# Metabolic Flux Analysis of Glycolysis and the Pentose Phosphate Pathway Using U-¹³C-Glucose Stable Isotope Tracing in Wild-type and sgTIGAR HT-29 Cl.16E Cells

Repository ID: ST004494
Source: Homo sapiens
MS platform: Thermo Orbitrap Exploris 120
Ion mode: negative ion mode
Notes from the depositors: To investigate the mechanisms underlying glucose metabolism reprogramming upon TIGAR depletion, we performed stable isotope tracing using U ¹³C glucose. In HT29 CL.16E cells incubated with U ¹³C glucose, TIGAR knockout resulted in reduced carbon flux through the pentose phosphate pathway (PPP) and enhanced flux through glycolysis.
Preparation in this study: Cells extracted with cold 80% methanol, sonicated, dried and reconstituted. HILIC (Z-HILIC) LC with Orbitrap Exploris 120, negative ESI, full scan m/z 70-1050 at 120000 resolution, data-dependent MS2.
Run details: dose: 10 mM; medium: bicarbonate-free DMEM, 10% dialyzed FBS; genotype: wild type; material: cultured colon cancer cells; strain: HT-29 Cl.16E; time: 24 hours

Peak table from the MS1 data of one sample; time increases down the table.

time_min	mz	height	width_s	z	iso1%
6.43	116.9286	6.9e5	2	-	-
6.43	616.1102	3.9e5	3	-	-
6.43	615.1068	3.7e5	3	-	-
6.43	617.1136	3.2e5	3	1	46
6.43	409.0344	3.1e5	3	-	-
6.44	402.0109	3.3e5	4	-	-
6.44	610.0901	2.3e5	3	1	19
6.45	197.0398	1.8e6	4	-	-
6.46	146.9660	6.6e5	7	-	-
6.47	134.8947	4.1e5	12	-	-
6.47	116.9286	6.2e5	4	-	-
6.48	135.0210	5.0e5	5	-	-
6.48	752.1018	1.2e6	3	1	65
6.48	747.0852	8.7e5	3	1	25
6.48	630.0538	4.5e5	3	1	63
6.48	774.0839	3.4e5	4	1	66
6.48	625.0370	3.3e5	3	1	18
6.48	742.0684	3.0e5	3	1	27
6.49	141.0170	1.8e6	10	-	-
6.49	769.0670	2.4e5	3	1	27
6.49	143.9915	2.5e5	8	-	-
6.50	136.0244	8.9e5	4	-	-
6.50	179.0293	3.0e5	3	-	-
6.51	119.0171	4.3e5	5	-	-
6.51	111.0088	1.1e6	2	-	-
6.51	178.0259	5.9e5	2	-	-
6.51	134.0473	3.3e5	42	-	-
6.51	177.0226	3.0e5	2	-	-
6.51	175.0159	2.6e5	3	-	-
6.52	96.9696	4.7e5	16	-	-
6.52	112.0122	1.6e6	2	-	-
6.53	178.0259	1.0e6	1	-	-
6.53	90.0188	9.8e5	2	-	-
6.54	192.0231	8.1e5	2	-	-
6.54	177.0226	6.5e5	5	-	-
6.54	134.0361	5.9e5	4	-	-
6.54	299.0069	1.3e6	3	-	-
6.54	179.0293	1.1e6	4	-	-
6.54	172.0093	2.5e5	1	-	-
6.54	188.9681	2.2e5	1	-	-
6.54	378.9909	2.1e5	3	-	-
6.54	573.9794	2.0e5	1	-	-
6.55	301.0137	1.9e6	3	1	8
6.55	178.0259	1.3e6	1	-	-
6.55	294.9934	7.0e5	4	-	-
6.55	175.0159	6.0e5	4	-	-
6.55	341.0538	2.9e5	4	-	-
6.55	296.0039	2.7e5	3	-	-
6.55	342.0572	6.3e5	3	-	-
6.55	299.0138	5.2e5	3	-	-
6.55	343.0606	4.8e5	4	-	-
6.55	298.0037	4.1e5	4	-	-
6.55	504.9432	4.0e5	4	1	16
6.55	298.0105	3.2e5	3	-	-
6.56	112.0517	5.9e5	1	-	-
6.56	300.0171	4.2e5	3	-	-
6.56	130.0874	3.3e5	127	-	-
6.56	377.9876	2.9e5	3	-	-
6.56	188.9682	2.4e5	2	-	-
6.56	293.9971	2.1e5	2	-	-
6.56	297.0002	1.1e6	4	-	-
6.56	534.9521	5.0e5	4	-	-
6.56	254.9717	4.0e5	5	-	-
6.56	534.9393	3.2e5	4	1	19
6.56	339.0472	2.4e5	4	-	-
6.57	512.9701	1.7e6	4	1	5
6.57	569.9685	1.4e6	5	-	-
6.57	117.0194	1.3e6	3	-	-
6.57	511.9668	1.2e6	4	-	-
6.57	178.0259	1.0e6	1	-	-
6.57	409.0151	6.7e5	5	-	-
6.57	73.0295	6.4e5	4	-	-
6.57	486.9748	5.1e5	4	-	-
6.57	533.9486	3.7e5	4	-	-
6.57	512.9576	3.5e5	4	-	-
6.57	593.9576	2.7e5	4	-	-
6.57	399.9175	2.5e5	5	-	-
6.57	591.9507	2.4e5	4	-	-
6.57	256.9738	2.0e5	4	-	-
6.57	235.9736	2.0e5	6	-	-
6.57	111.0200	6.0e5	5	-	-
6.57	112.0517	5.6e5	1	-	-
6.57	564.9519	5.6e5	5	1	35
6.57	594.9606	3.7e5	4	1	20
6.57	499.9660	2.7e5	3	-	-
6.57	616.9423	2.3e5	4	-	-
6.57	512.4627	2.1e5	2	-	-
6.57	410.0184	1.9e6	5	-	-
6.57	255.9751	1.3e6	5	2	15
6.57	408.0117	1.2e6	6	-	-
6.57	570.9717	9.6e5	5	-	-
6.57	415.9307	9.1e5	5	-	-
6.57	509.9600	8.6e5	5	1	53
6.57	113.0267	5.5e5	2	-	-
6.57	501.4713	4.7e5	3	2	98
6.57	531.9420	2.9e5	4	-	-
6.57	112.0234	2.3e5	5	-	-
6.58	201.0255	2.0e6	5	1	7
6.58	397.9201	1.7e6	5	1	15
6.58	78.9591	1.6e6	6	-	-
